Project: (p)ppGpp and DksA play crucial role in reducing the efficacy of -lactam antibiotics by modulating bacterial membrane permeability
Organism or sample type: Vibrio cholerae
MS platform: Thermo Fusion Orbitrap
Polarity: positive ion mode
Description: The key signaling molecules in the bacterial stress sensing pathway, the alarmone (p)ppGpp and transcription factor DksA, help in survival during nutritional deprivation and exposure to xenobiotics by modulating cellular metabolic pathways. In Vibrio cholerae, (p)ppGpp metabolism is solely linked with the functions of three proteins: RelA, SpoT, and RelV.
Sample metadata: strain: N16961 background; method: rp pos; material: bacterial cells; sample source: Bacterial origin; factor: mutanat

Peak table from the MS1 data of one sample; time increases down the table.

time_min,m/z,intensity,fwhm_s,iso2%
10.30,411.0940,2.3e4,7,-
10.30,507.8675,2.3e4,12,-
10.30,389.1119,1.6e4,7,-
10.30,532.3583,1.5e4,12,-
10.30,253.2161,1.3e4,28,-
10.30,441.3727,1.2e4,7,-
10.33,792.5749,2.5e4,43,-
10.33,177.1638,1.8e4,11,-
10.33,689.4371,1.6e4,34,-
10.33,510.3453,1.6e4,11,-
10.33,289.2163,1.2e4,28,-
10.33,539.2616,1.2e4,9,-
10.33,425.3627,9.0e3,9,-
10.33,505.3896,8.6e3,9,-
10.33,882.5707,8.4e3,16,-
10.33,908.5858,6.9e3,14,-
10.36,603.5347,3.0e4,61,-
10.36,797.5306,2.8e4,59,-
10.36,775.5484,2.5e4,59,-
10.36,417.1394,2.5e4,11,-
10.36,485.8542,2.4e4,12,-
10.36,408.3086,2.3e4,7,-
10.36,357.2610,2.2e4,7,-
10.36,401.1670,2.2e4,11,-
10.36,673.4804,1.7e4,55,-
10.36,372.7278,1.7e4,18,-
10.36,313.2347,1.7e4,12,-
10.36,375.2871,1.6e4,7,-
10.36,269.2115,1.6e4,27,-
10.36,245.0508,1.5e4,149,-
10.36,565.5668,1.2e4,48,-
10.36,475.2971,1.2e4,9,-
10.36,261.1852,1.0e4,14,-
10.36,488.3321,1.0e4,9,-
10.36,275.2371,9.4e3,16,-
10.38,448.2434,2.8e4,9,-
10.38,401.2874,2.5e4,7,-
10.38,445.3137,2.1e4,11,-
10.38,484.3845,2.0e4,12,-
10.38,440.3583,2.0e4,7,-
